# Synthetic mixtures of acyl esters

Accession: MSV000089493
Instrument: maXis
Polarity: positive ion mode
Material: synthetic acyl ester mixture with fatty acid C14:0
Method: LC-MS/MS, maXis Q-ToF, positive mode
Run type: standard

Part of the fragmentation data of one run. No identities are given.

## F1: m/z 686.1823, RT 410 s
Product m/z	rel. int.
223.0639	712
224.0648	148
225.0435	344
281.0511	316
285.0097	251
297.0832	178
299.0621	954
300.0626	230
301.0597	171
355.0707	1000
356.0695	272
357.0679	200
359.0275	143
371.1006	195
429.0903	200
455.2964	288
683.5050	459
684.5128	235

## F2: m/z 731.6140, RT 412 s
Product m/z	rel. int.
149.0466	39
161.1338	44
167.0561	50
245.1549	52
281.0502	43
299.0620	81
337.2523	44
355.0699	48
355.2628	676
356.2683	156
359.0275	44
369.2777	48
415.0381	63
418.9975	39
517.4271	72
729.2579	97
729.5259	42
731.6141	1000

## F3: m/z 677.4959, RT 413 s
Product m/z	rel. int.
213.1624	22
245.1546	35
319.2422	32
337.2529	74
338.2574	15
355.2628	111
356.2686	21
397.3103	374
398.3143	114
415.3187	35
675.1958	20
677.4963	1000

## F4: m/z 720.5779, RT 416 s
Product m/z	rel. int.
213.1619	77
245.1542	107
319.2402	89
337.2512	227
338.2567	71
355.2623	254
356.2646	63
397.3102	1000
398.3152	313
415.3215	86
717.5976	43

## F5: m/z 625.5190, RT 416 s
Product m/z	rel. int.
355.2633	155
426.4273	58
540.0034	111
558.0200	54
622.0297	1000
622.4353	93
623.0300	262
623.4860	89

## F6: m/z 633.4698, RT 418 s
Product m/z	rel. int.
167.0529	429
255.2335	632
281.0519	304
299.0648	313
309.2058	242
344.9738	317
349.2349	929
355.2639	931
356.2630	1000
357.2708	518
366.3674	219
381.2654	240
415.0372	507
429.0936	251
465.3208	628
505.3495	678
631.4503	230
631.5472	564

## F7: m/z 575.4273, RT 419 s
Product m/z	rel. int.
149.0465	410
153.1321	447
181.0855	415
193.0812	410
239.0961	431
253.1366	910
285.0069	479
299.0620	468
307.2016	404
314.3012	426
321.2058	569
321.2393	1000
325.3204	452
349.2527	516
355.0661	862
428.3824	404
573.4178	750

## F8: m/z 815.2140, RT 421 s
Product m/z	rel. int.
149.0435	145
167.0555	274
221.0848	304
225.0427	381
239.0940	588
240.0947	193
281.0497	225
285.0092	210
299.0616	615
300.0668	208
341.0200	119
344.9801	230
355.0704	1000
356.0707	274
359.0303	364
360.0274	149
361.0234	122
415.0359	401

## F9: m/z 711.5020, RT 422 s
Product m/z	rel. int.
163.1516	96
181.1578	160
197.1886	96
213.1840	141
225.0457	65
239.0936	78
299.0633	67
355.0709	104
355.2658	79
415.0355	141
418.9955	95
455.3137	885
456.3172	313
483.2947	113
489.0595	83
708.4908	145
709.5421	1000
711.5037	330

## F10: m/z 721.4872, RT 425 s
Product m/z	rel. int.
251.1253	182
265.1407	125
353.2317	204
365.1955	189
379.2096	715
380.2146	129
391.2819	342
479.3338	424
480.3428	148
493.2756	300
494.2845	100
497.3123	111
509.3452	232
547.3998	285
718.5347	1000
719.2297	135
719.5303	273
719.6053	105

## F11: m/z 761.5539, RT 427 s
Product m/z	rel. int.
299.0675	22
419.0008	20
419.9891	27
420.9969	34
469.3399	18
475.0018	39
476.0031	19
477.0096	20
489.0563	34
490.0582	26
491.0547	22
697.5446	81
698.5392	27
757.5766	46
758.5845	207
759.2538	59
759.5939	68
761.5552	1000

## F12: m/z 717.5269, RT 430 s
Product m/z	rel. int.
399.3182	20
713.5491	22
714.5531	260
715.5544	82
717.5273	1000

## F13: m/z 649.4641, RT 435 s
Product m/z	rel. int.
251.1254	51
307.1894	318
308.1898	63
365.2658	95
421.2557	197
422.2594	59
479.3379	177
480.3300	36
481.3491	23
649.4626	1000

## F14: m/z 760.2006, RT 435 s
Product m/z	rel. int.
223.0636	574
224.0648	82
225.0437	229
266.9981	74
281.0515	200
285.0098	211
297.0822	107
299.0619	600
300.0607	171
301.0576	88
355.0694	1000
356.0711	286
357.0699	215
359.0270	197
371.1003	315
372.0995	120
429.0882	184
430.0896	85

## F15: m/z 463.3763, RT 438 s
Product m/z	rel. int.
462.3165	49
463.3110	49
463.3765	1000

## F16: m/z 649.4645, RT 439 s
Product m/z	rel. int.
251.1248	85
255.2302	16
265.1425	30
293.1715	24
307.1880	322
308.1933	32
352.3575	29
365.1923	15
365.2678	34
407.2339	18
421.2561	183
422.2566	52
479.3329	160
480.3370	45
521.3828	29
522.3954	13
647.4323	17
649.4636	1000

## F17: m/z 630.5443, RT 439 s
Product m/z	rel. int.
163.1125	137
195.0974	195
221.1107	173
253.1403	169
321.2391	1000
322.2395	190
331.2642	126
384.3343	148
385.3283	155
402.2946	218
402.3373	121
419.3161	121
475.3774	623
476.3795	206
587.4945	176
627.5137	424
628.5133	179

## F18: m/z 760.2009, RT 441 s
Product m/z	rel. int.
223.0633	575
224.0650	133
225.0439	230
281.0544	193
285.0094	252
297.0837	115
299.0618	705
300.0621	214
301.0593	89
355.0701	1000
356.0698	326
357.0663	181
359.0291	150
371.1020	280
372.1024	111
373.0898	83
429.0883	96
757.6384	84

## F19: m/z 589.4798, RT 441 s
Product m/z	rel. int.
265.1786	205
321.2424	65
349.2341	45
359.2563	65
363.2497	484
364.2573	83
377.2713	74
391.2855	74
393.2959	141
407.3127	336
408.3190	65
421.3274	258
422.3221	56
435.3482	50
586.4525	315
587.3919	57
587.4648	379
589.4741	1000

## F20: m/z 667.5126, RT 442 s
Product m/z	rel. int.
149.0472	70
167.0527	86
221.0844	79
225.0415	95
239.0959	114
281.0515	74
285.0114	87
299.0618	118
301.0583	51
355.0696	87
359.0304	80
383.2358	62
397.2608	65
400.9872	49
411.2704	77
664.4743	210
665.4796	109
667.5121	1000

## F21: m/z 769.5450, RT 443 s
Product m/z	rel. int.
245.1549	8
255.2329	10
355.2630	6
397.3083	11
411.3228	8
711.5551	6
766.5427	8
767.5646	10
769.5452	1000

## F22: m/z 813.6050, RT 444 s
Product m/z	rel. int.
255.2321	11
256.2359	6
813.6063	1000

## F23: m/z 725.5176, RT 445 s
Product m/z	rel. int.
255.2324	19
271.1147	6
725.5170	1000

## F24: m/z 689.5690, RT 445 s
Product m/z	rel. int.
159.1185	55
199.1464	64
213.1633	101
227.1435	42
227.1775	63
245.1540	197
246.1553	71
319.2379	59
337.2536	352
338.2542	99
355.2639	397
356.2703	108
397.3102	1000
398.3138	271
399.3195	89
415.3229	89
687.5150	607

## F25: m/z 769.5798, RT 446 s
Product m/z	rel. int.
769.5799	1000

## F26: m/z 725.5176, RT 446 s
Product m/z	rel. int.
197.1915	68
209.0807	28
255.2307	140
256.2379	41
267.1236	27
299.0639	32
722.5159	53
723.5367	70
725.5210	1000

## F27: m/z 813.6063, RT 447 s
Product m/z	rel. int.
157.1218	30
239.0959	28
385.2902	33
413.2626	27
583.3969	85
811.6026	235
813.6047	1000

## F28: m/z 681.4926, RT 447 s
Product m/z	rel. int.
395.2559	182
396.2551	45
397.2644	38
453.3197	274
454.3221	67
678.4919	209
679.4572	109
679.5291	548
681.4969	1000

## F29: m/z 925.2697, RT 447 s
Product m/z	rel. int.
223.0631	187
225.0429	110
281.0512	112
285.0084	160
299.0618	288
341.0206	101
355.0698	1000
356.0710	301
357.0683	176
359.0268	262
360.0296	106
371.1022	343
372.1032	168
373.0968	146
429.0882	379
430.0916	196
431.0868	163
445.1220	84

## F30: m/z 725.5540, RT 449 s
Product m/z	rel. int.
725.5543	1000

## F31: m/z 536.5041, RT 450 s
Product m/z	rel. int.
156.1369	211
170.1545	195
268.2634	481
282.2786	778
283.2848	190
300.2916	376
308.2962	576
309.2958	325
310.3105	208
324.3256	920
328.3204	414
338.3444	686
342.3387	1000
343.3386	194
356.3512	167
533.3898	292
534.3645	172
536.5063	252

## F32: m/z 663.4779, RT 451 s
Product m/z	rel. int.
251.1286	39
255.2342	26
265.1389	77
293.1703	32
307.1883	135
321.2041	44
379.2802	43
380.2874	31
392.3896	30
394.3940	28
421.2559	64
422.2606	27
435.2745	68
479.3337	34
493.3544	57
494.3436	26
661.4738	39
663.4740	1000

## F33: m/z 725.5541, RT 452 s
Product m/z	rel. int.
725.5538	1000

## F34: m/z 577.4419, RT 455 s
Product m/z	rel. int.
349.2356	240
350.2377	37
350.3075	51
393.2931	52
407.3138	43
421.3248	31
575.4138	611
577.4456	1000

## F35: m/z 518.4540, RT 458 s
Product m/z	rel. int.
149.1302	130
163.1452	110
189.1637	108
245.2246	146
263.2378	85
289.2719	158
515.3520	149
518.4550	1000

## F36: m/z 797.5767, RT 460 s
Product m/z	rel. int.
569.3636	329
570.3699	96
571.3679	13
795.5397	20
795.5904	17
797.5761	1000

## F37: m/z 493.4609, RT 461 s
Product m/z	rel. int.
268.2647	1000
269.2679	113
286.2762	57
491.3239	63
491.4137	63

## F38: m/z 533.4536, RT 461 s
Product m/z	rel. int.
282.2821	43
304.2631	66
305.2406	41
531.3854	1000
533.4584	552

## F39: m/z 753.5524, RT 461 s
Product m/z	rel. int.
525.3396	382
526.3428	109
527.3479	20
751.5173	19
753.5483	1000

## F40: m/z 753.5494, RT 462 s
Product m/z	rel. int.
525.3391	472
526.3449	125
751.5172	61
751.5652	28
753.5504	1000

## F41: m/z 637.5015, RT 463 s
Product m/z	rel. int.
634.4562	82
635.4076	37
635.4545	38
637.5015	1000

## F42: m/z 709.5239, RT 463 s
Product m/z	rel. int.
481.3145	617
482.3202	159
706.4835	51
707.4899	317
709.5231	1000

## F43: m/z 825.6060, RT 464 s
Product m/z	rel. int.
597.4048	126
598.3922	78
822.0526	83
823.2718	44
825.6067	1000

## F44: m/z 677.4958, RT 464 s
Product m/z	rel. int.
255.2301	94
307.1859	91
407.2408	69
422.2579	70
495.2669	65
551.3290	142
607.3886	104
663.4551	67
677.4897	1000

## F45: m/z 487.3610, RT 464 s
Product m/z	rel. int.
485.3479	24
487.3614	1000

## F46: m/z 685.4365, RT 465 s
Product m/z	rel. int.
685.2971	6
685.4363	1000

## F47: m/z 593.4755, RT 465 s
Product m/z	rel. int.
265.2518	22
299.0606	22
363.2523	77
393.2970	33
590.4277	26
591.4615	341
593.4765	1000

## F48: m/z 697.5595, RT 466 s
Product m/z	rel. int.
467.3337	15
694.4835	13
695.4773	7
695.5410	52
697.5595	1000

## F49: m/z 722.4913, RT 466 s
Product m/z	rel. int.
439.2038	196
495.2662	848
496.2701	261
497.2733	59
551.3296	1000
552.3327	382
553.3381	52
607.3928	833
608.3950	344
609.3973	87
663.4545	583
664.4590	278
665.4581	74
685.4372	374
686.4381	86

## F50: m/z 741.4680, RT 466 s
Product m/z	rel. int.
439.2035	191
440.2062	43
495.2662	962
496.2700	307
497.2702	43
551.3292	1000
552.3313	360
553.3350	76
607.3919	977
608.3954	393
609.3995	83
663.4542	636
664.4580	318
665.4631	73
739.5711	78

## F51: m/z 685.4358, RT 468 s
Product m/z	rel. int.
685.4360	1000
685.5463	6

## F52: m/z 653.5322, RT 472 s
Product m/z	rel. int.
181.0832	36
423.3084	56
650.4204	27
650.4602	52
651.5219	401
653.5338	1000

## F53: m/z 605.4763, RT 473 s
Product m/z	rel. int.
255.2293	41
291.2299	41
295.1888	96
337.2357	964
338.2375	245
339.2397	62
563.4304	75
603.4091	58
603.4990	89
605.4795	1000

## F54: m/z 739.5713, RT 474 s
Product m/z	rel. int.
239.0878	38
299.0590	53
355.0707	35
455.3089	44
469.3330	98
470.3305	37
495.2634	46
511.3579	271
512.3640	135
551.3256	49
607.3871	59
663.4559	44
737.5006	214
739.5702	1000

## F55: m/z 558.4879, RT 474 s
Product m/z	rel. int.
330.2762	707
331.2779	158
332.2935	213
333.2984	38
558.4846	1000

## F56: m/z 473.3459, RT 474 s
Product m/z	rel. int.
471.3305	44
473.3466	1000

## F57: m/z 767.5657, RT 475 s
Product m/z	rel. int.
525.3395	17
539.3560	364
540.3588	104
541.3627	16
767.5648	1000

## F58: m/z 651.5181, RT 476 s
Product m/z	rel. int.
197.0789	14
409.2906	18
423.3077	58
648.5261	14
649.4464	210
651.5180	1000

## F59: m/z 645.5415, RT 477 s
Product m/z	rel. int.
209.0744	571
321.2362	742
391.2836	1000
433.3324	592
461.3630	531
489.3904	517
643.5140	926

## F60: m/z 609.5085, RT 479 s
Product m/z	rel. int.
149.1316	42
153.1270	30
167.1440	35
171.1369	35
191.1798	33
237.2186	38
247.2433	98
248.2458	42
255.2318	30
265.2541	178
283.2653	64
285.2797	34
377.2674	29
606.4232	96
606.4813	190
607.4304	47
607.4808	101
609.5069	1000

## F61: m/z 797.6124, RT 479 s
Product m/z	rel. int.
567.3868	231
568.3899	81
795.5961	1000
797.6113	593

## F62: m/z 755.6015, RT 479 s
Product m/z	rel. int.
753.5858	1000
755.6012	374

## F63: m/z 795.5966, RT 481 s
Product m/z	rel. int.
567.3875	324
568.3908	101
569.3909	18
795.5956	1000

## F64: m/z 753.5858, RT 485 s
Product m/z	rel. int.
523.3599	469
524.3599	242
525.3638	50
751.5674	1000
753.5746	240

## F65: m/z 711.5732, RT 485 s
Product m/z	rel. int.
709.5580	1000
711.5665	156

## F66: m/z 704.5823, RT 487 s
Product m/z	rel. int.
269.2447	362
357.2788	879
358.2859	332
399.3278	1000
400.3293	523

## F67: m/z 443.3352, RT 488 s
Product m/z	rel. int.
443.3360	1000

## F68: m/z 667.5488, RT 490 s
Product m/z	rel. int.
665.5338	1000
667.5427	130

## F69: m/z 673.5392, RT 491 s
Product m/z	rel. int.
181.0788	52
209.0797	46
235.1253	45
237.1112	56
267.1233	61
445.3309	264
446.3346	68
531.4412	230
532.4512	47
673.5387	1000

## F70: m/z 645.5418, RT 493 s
Product m/z	rel. int.
321.2397	612
322.2427	131
323.2468	28
603.4881	26
642.5845	25
643.5399	31
645.5422	1000

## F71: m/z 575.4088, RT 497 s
Product m/z	rel. int.
346.3110	65
575.4104	1000

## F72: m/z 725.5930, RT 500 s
Product m/z	rel. int.
197.1930	6
495.3675	8
685.4343	5
722.5083	10
723.3813	6
723.4460	5
723.5726	27
725.5894	1000

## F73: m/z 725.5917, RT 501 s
Product m/z	rel. int.
307.1629	11
467.3377	12
494.3805	10
722.5023	22
723.4725	19
723.5109	16
723.5786	94
725.5918	1000

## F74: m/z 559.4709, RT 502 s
Product m/z	rel. int.
255.2324	203
559.4716	1000
